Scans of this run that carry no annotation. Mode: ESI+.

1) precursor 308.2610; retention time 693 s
Mass | RelativeIntensity
:--- | :---
98.062 | 264
109.097 | 253
121.104 | 322
134.111 | 379
135.116 | 264
154.155 | 253
161.126 | 241
169.149 | 276
171.125 | 287
187.128 | 459
207.203 | 253
210.121 | 530
212.144 | 241
219.904 | 241
222.134 | 310
224.143 | 413
225.753 | 287
237.057 | 276
251.070 | 413
251.141 | 322
264.182 | 425
278.245 | 241
279.123 | 999
279.151 | 563
280.285 | 241
293.333 | 287
302.366 | 287
306.029 | 264

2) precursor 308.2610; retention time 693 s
Mass | RelativeIntensity
:--- | :---
68.058 | 321
81.069 | 375
95.092 | 446
97.096 | 357
98.990 | 982
106.067 | 446
137.097 | 357
142.075 | 660
154.069 | 535
155.122 | 553
164.081 | 393
168.136 | 339
175.110 | 339
177.168 | 393
182.094 | 357
184.887 | 357
185.123 | 357
197.118 | 999
199.130 | 535
210.128 | 411
210.195 | 589
224.112 | 785
236.149 | 964
237.151 | 357
251.163 | 500
252.229 | 464
253.120 | 357
275.134 | 428

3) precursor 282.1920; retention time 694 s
Mass | RelativeIntensity
:--- | :---
93.071 | 21
106.070 | 45
134.097 | 999
135.102 | 22
210.127 | 62
210.137 | 20
211.133 | 75
211.142 | 80

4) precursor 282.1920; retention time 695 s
Mass | RelativeIntensity
:--- | :---
134.097 | 999
135.099 | 39
170.097 | 24
210.132 | 52
211.135 | 138
212.137 | 21

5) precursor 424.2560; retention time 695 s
Mass | RelativeIntensity
:--- | :---
95.082 | 46
123.114 | 60
133.089 | 67
134.086 | 53
161.137 | 53
203.039 | 248
209.087 | 60
229.045 | 51
245.106 | 44
251.148 | 145
252.211 | 57
261.819 | 48
283.211 | 103
295.165 | 51
296.197 | 117
305.121 | 46
315.124 | 55
327.144 | 94
357.195 | 85
357.208 | 57
383.185 | 46
383.239 | 999
384.217 | 205
384.252 | 79
384.266 | 71
385.181 | 60
385.242 | 94
407.136 | 53

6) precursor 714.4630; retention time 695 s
Mass | RelativeIntensity
:--- | :---
217.076 | 476
260.153 | 618
273.088 | 547
283.271 | 785
332.193 | 523
334.130 | 476
335.171 | 666
345.122 | 999
349.239 | 737
356.352 | 476
388.188 | 571
390.927 | 547
396.116 | 476
414.196 | 595
434.169 | 476
443.351 | 476
454.773 | 500
465.229 | 571
467.200 | 832
477.290 | 476
517.243 | 809
548.742 | 500
561.353 | 618
574.414 | 785
661.521 | 476
673.378 | 476
691.946 | 500
697.349 | 809

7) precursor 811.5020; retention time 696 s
Mass | RelativeIntensity
:--- | :---
130.035 | 59
171.098 | 53
173.155 | 42
223.143 | 46
228.128 | 55
357.180 | 48
359.221 | 62
385.169 | 53
413.793 | 42
489.302 | 46
527.268 | 90
529.293 | 44
530.763 | 44
582.975 | 70
631.411 | 59
677.356 | 77
693.333 | 55
695.097 | 42
728.969 | 53
730.955 | 42
742.903 | 55
751.993 | 145
754.528 | 55
759.016 | 44
772.530 | 62
795.406 | 73
803.840 | 44
811.500 | 999

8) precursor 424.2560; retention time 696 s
Mass | RelativeIntensity
:--- | :---
84.045 | 71
105.074 | 62
113.129 | 82
123.120 | 65
166.159 | 68
184.890 | 102
199.158 | 108
243.130 | 68
256.095 | 60
256.183 | 102
267.178 | 111
290.203 | 65
305.188 | 85
341.234 | 207
343.137 | 111
355.154 | 102
357.150 | 213
357.209 | 62
365.194 | 74
383.199 | 82
383.207 | 188
383.244 | 999
383.300 | 156
384.165 | 82
384.215 | 332
384.248 | 108
385.262 | 202
385.281 | 71

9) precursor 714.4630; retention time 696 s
Mass | RelativeIntensity
:--- | :---
152.116 | 61
244.085 | 64
277.028 | 61
322.829 | 118
324.160 | 97
337.188 | 64
419.753 | 73
457.174 | 100
552.676 | 76
553.375 | 70
553.487 | 64
560.838 | 61
578.195 | 61
581.260 | 76
608.977 | 94
617.466 | 100
632.967 | 109
634.358 | 64
635.405 | 94
647.342 | 73
663.333 | 79
668.424 | 118
668.911 | 70
670.235 | 103
673.157 | 106
673.272 | 61
705.480 | 97
714.461 | 999

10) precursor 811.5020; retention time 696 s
Mass | RelativeIntensity
:--- | :---
163.119 | 58
183.006 | 56
206.084 | 43
229.165 | 52
235.162 | 45
237.144 | 47
261.151 | 76
285.269 | 47
381.232 | 45
427.286 | 47
489.200 | 94
494.043 | 43
516.391 | 101
574.994 | 49
608.316 | 85
675.365 | 58
678.898 | 81
730.885 | 47
731.386 | 45
741.521 | 63
753.438 | 49
765.431 | 52
770.963 | 45
771.230 | 56
771.524 | 58
777.477 | 54
784.435 | 81
811.491 | 999

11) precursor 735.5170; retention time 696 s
Mass | RelativeIntensity
:--- | :---
107.085 | 58
144.073 | 49
180.121 | 49
219.092 | 49
283.188 | 56
292.121 | 69
315.120 | 47
387.260 | 73
392.245 | 47
443.277 | 47
445.171 | 71
461.156 | 73
462.727 | 93
547.351 | 53
551.332 | 49
607.870 | 294
618.455 | 53
619.259 | 51
640.740 | 154
654.371 | 58
667.375 | 98
672.427 | 62
679.368 | 49
688.319 | 80
691.423 | 73
692.380 | 67
694.957 | 78
735.508 | 999

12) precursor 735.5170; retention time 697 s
Mass | RelativeIntensity
:--- | :---
71.086 | 228
133.095 | 999
164.096 | 200
166.138 | 238
253.155 | 200
301.218 | 305
328.037 | 276
344.314 | 267
347.249 | 190
407.255 | 267
432.148 | 190
451.220 | 181
481.102 | 190
491.089 | 238
535.304 | 219
537.274 | 190
557.604 | 200
558.834 | 267
612.334 | 190
619.326 | 485
620.483 | 400
650.362 | 209
652.242 | 314
668.354 | 247
678.434 | 190
688.424 | 324
690.506 | 190
717.886 | 219

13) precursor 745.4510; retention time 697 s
Mass | RelativeIntensity
:--- | :---
113.054 | 50
125.096 | 70
133.090 | 126
203.184 | 84
322.909 | 78
327.145 | 128
329.175 | 53
358.126 | 53
380.799 | 56
382.277 | 109
391.109 | 50
414.129 | 59
429.193 | 67
494.272 | 59
535.309 | 56
558.659 | 56
602.575 | 50
628.677 | 56
633.193 | 84
662.977 | 209
666.394 | 70
666.751 | 61
675.354 | 50
718.792 | 59
724.367 | 50
745.443 | 999

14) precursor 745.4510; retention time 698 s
Mass | RelativeIntensity
:--- | :---
112.111 | 29
168.114 | 34
173.988 | 31
222.145 | 31
237.130 | 28
275.198 | 37
284.247 | 37
317.221 | 29
329.162 | 31
401.207 | 45
422.219 | 28
430.253 | 34
449.408 | 36
465.188 | 47
476.084 | 28
479.297 | 47
521.163 | 29
524.460 | 54
593.281 | 70
648.219 | 56
661.285 | 28
662.162 | 28
664.954 | 31
698.588 | 34
700.512 | 29
712.411 | 33
724.432 | 76
745.460 | 999

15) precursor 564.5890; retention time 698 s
Mass | RelativeIntensity
:--- | :---
117.088 | 257
147.062 | 238
163.109 | 267
194.948 | 257
205.197 | 396
206.082 | 376
206.907 | 277
208.900 | 277
284.292 | 238
305.125 | 396
308.875 | 248
313.141 | 782
313.942 | 238
332.138 | 267
341.115 | 426
380.223 | 574
407.478 | 267
426.233 | 248
441.797 | 505
441.818 | 654
442.808 | 999
465.703 | 663
483.965 | 277
517.843 | 485
520.344 | 406
528.343 | 643
533.351 | 248
553.597 | 287

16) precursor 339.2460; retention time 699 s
Mass | RelativeIntensity
:--- | :---
77.005 | 423
81.069 | 788
83.087 | 538
95.088 | 749
111.120 | 845
120.046 | 999
121.099 | 384
122.102 | 826
125.099 | 442
138.027 | 384
163.158 | 384
184.169 | 404
190.122 | 461
205.186 | 442
214.090 | 442
214.117 | 384
216.142 | 461
222.821 | 404
226.185 | 423
233.229 | 461
245.113 | 461
258.190 | 461
296.240 | 480
307.150 | 845
309.158 | 442
322.174 | 404
325.248 | 461
326.674 | 673

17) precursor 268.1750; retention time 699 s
Mass | RelativeIntensity
:--- | :---
91.057 | 95
96.084 | 73
98.986 | 284
107.047 | 73
107.083 | 92
109.099 | 70
112.022 | 89
120.081 | 205
130.070 | 214
144.080 | 82
156.975 | 76
158.096 | 119
170.107 | 101
171.128 | 79
182.096 | 999
183.105 | 202
186.126 | 82
196.117 | 840
197.124 | 119
225.146 | 211
226.072 | 104
226.151 | 104
228.249 | 205
239.137 | 177
240.091 | 104
251.212 | 76
253.171 | 76
268.175 | 104

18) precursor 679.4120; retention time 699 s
Mass | RelativeIntensity
:--- | :---
85.996 | 550
211.116 | 500
213.938 | 775
232.139 | 450
235.171 | 999
274.190 | 725
302.082 | 550
314.124 | 475
348.190 | 450
403.135 | 500
427.290 | 475
457.335 | 600
476.155 | 450
518.294 | 550
525.970 | 525
559.954 | 475
561.342 | 450
584.486 | 650
597.938 | 650
621.555 | 600
623.187 | 550
657.419 | 550
666.151 | 450

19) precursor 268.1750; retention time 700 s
Mass | RelativeIntensity
:--- | :---
69.072 | 64
69.075 | 118
93.052 | 66
99.061 | 69
103.046 | 77
107.080 | 72
108.081 | 105
130.067 | 196
130.077 | 113
132.085 | 66
149.054 | 66
151.038 | 64
156.080 | 105
157.087 | 147
165.075 | 91
168.085 | 167
171.102 | 102
180.088 | 94
181.089 | 230
182.100 | 999
183.100 | 69
196.112 | 413
196.127 | 234
211.134 | 152
214.160 | 218
225.154 | 64
238.173 | 108
240.172 | 89

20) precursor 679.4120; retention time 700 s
Mass | RelativeIntensity
:--- | :---
117.091 | 53
138.103 | 31
150.026 | 36
159.137 | 37
219.095 | 37
262.146 | 42
266.146 | 42
384.056 | 31
395.233 | 32
397.020 | 32
398.126 | 36
428.083 | 36
510.189 | 50
510.845 | 36
536.781 | 37
541.259 | 52
555.335 | 56
579.345 | 31
602.047 | 34
612.426 | 47
621.241 | 31
628.383 | 47
633.312 | 44
636.351 | 40
639.393 | 39
661.536 | 47
662.482 | 40
679.413 | 999

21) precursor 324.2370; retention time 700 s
Mass | RelativeIntensity
:--- | :---
97.102 | 221
109.109 | 292
130.135 | 292
162.090 | 195
172.102 | 248
179.066 | 309
180.909 | 221
182.098 | 177
186.050 | 177
196.116 | 239
198.144 | 292
241.157 | 203
251.050 | 212
251.176 | 212
253.188 | 212
254.196 | 239
266.205 | 186
279.091 | 221
280.175 | 345
282.279 | 230
282.335 | 513
283.260 | 751
284.092 | 239
284.300 | 460
285.098 | 212
295.235 | 389
306.222 | 195
324.235 | 999

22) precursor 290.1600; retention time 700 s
Mass | RelativeIntensity
:--- | :---
91.064 | 328
94.067 | 328
105.038 | 246
107.079 | 383
119.087 | 274
123.120 | 383
129.077 | 479
130.968 | 274
133.104 | 274
138.159 | 684
150.108 | 479
181.066 | 274
195.123 | 917
207.081 | 274
209.100 | 452
217.169 | 274
221.097 | 328
221.121 | 575
232.106 | 999
234.042 | 315
243.239 | 315
246.132 | 287
249.137 | 301
260.148 | 370
261.123 | 561
262.157 | 315
275.139 | 588
290.156 | 753

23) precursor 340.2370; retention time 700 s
Mass | RelativeIntensity
:--- | :---
69.071 | 190
70.027 | 190
81.074 | 127
96.093 | 150
107.086 | 195
120.045 | 448
121.068 | 104
134.095 | 86
138.124 | 86
149.094 | 86
156.953 | 163
164.148 | 86
185.087 | 140
203.181 | 150
210.237 | 290
216.151 | 145
226.180 | 154
228.077 | 91
229.106 | 150
234.235 | 95
242.012 | 109
246.246 | 127
254.123 | 104
258.082 | 100
258.186 | 999
270.215 | 95
284.077 | 136
296.230 | 136

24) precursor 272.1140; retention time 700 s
Mass | RelativeIntensity
:--- | :---
103.056 | 402
107.057 | 283
130.061 | 268
131.078 | 432
137.970 | 298
142.980 | 298
170.113 | 328
173.072 | 343
173.102 | 268
185.117 | 895
198.863 | 268
200.145 | 746
225.076 | 388
227.183 | 358
230.129 | 268
230.151 | 358
231.131 | 402
231.148 | 270
231.158 | 298
241.094 | 999
243.110 | 313
244.116 | 268
257.125 | 611

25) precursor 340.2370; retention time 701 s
Mass | RelativeIntensity
:--- | :---
95.091 | 237
105.071 | 237
111.121 | 370
120.045 | 635
129.000 | 199
129.102 | 247
132.077 | 218
144.081 | 389
147.079 | 199
150.064 | 256
165.167 | 218
183.103 | 209
184.111 | 199
185.983 | 578
211.140 | 199
228.117 | 597
239.120 | 199
244.183 | 228
253.107 | 199
256.235 | 389
258.184 | 999
258.194 | 755
259.187 | 420
259.196 | 385
299.185 | 228
299.325 | 218
313.240 | 209
322.274 | 275

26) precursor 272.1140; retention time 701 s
Mass | RelativeIntensity
:--- | :---
94.073 | 393
119.090 | 327
123.114 | 311
123.126 | 442
129.067 | 409
137.960 | 295
148.088 | 458
149.072 | 344
149.099 | 688
159.105 | 311
179.086 | 393
187.110 | 753
202.083 | 311
230.141 | 655
231.126 | 327
236.152 | 655
254.193 | 311
254.240 | 295
255.194 | 377
257.116 | 295
257.130 | 999
258.120 | 327

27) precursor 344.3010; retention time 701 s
Mass | RelativeIntensity
:--- | :---
105.066 | 93
119.091 | 93
148.083 | 111
159.035 | 185
177.070 | 111
180.907 | 97
184.885 | 83
189.053 | 264
189.076 | 153
190.162 | 287
191.058 | 83
191.087 | 102
203.080 | 148
210.090 | 83
230.193 | 519
231.138 | 213
235.054 | 97
245.101 | 259
245.130 | 93
249.093 | 93
252.244 | 111
261.138 | 97
271.061 | 97
271.155 | 88
281.226 | 144
303.282 | 93
304.322 | 167
344.305 | 999

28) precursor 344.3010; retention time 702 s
Mass | RelativeIntensity
:--- | :---
94.071 | 465
95.083 | 882
113.044 | 418
121.089 | 604
140.955 | 488
148.112 | 627
149.045 | 604
160.052 | 627
172.036 | 488
174.050 | 488
185.025 | 488
190.104 | 604
200.072 | 766
203.024 | 581
210.192 | 558
216.177 | 581
217.860 | 558
232.738 | 465
240.087 | 441
243.128 | 418
245.211 | 558
254.079 | 511
259.097 | 999
262.103 | 650
270.060 | 465
316.231 | 534
337.898 | 418

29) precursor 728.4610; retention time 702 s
Mass | RelativeIntensity
:--- | :---
212.119 | 328
250.146 | 285
285.176 | 314
306.231 | 471
319.040 | 414
324.238 | 357
373.284 | 400
403.329 | 285
413.189 | 385
425.843 | 285
439.203 | 314
460.210 | 428
461.065 | 342
528.887 | 400
599.289 | 300
613.539 | 414
615.170 | 400
639.145 | 271
683.441 | 999
686.414 | 328
694.451 | 728
710.448 | 314

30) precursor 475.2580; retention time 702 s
Mass | RelativeIntensity
:--- | :---
70.072 | 107
82.078 | 52
174.139 | 77
177.089 | 60
184.982 | 104
193.099 | 63
195.101 | 88
211.111 | 999
211.121 | 265
212.118 | 181
237.127 | 57
251.141 | 77
252.172 | 112
289.959 | 68
295.149 | 101
295.169 | 477
295.184 | 169
329.008 | 52
343.168 | 55
417.115 | 71
422.157 | 68
434.186 | 52
434.271 | 77
435.220 | 55
435.293 | 71
435.325 | 52
443.293 | 175
448.277 | 55

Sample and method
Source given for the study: cover crops
Preparation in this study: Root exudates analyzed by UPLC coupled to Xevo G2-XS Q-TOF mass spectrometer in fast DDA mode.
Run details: material: root exudate
Title: CoverCrop RootExudates LCMS/MS DDA
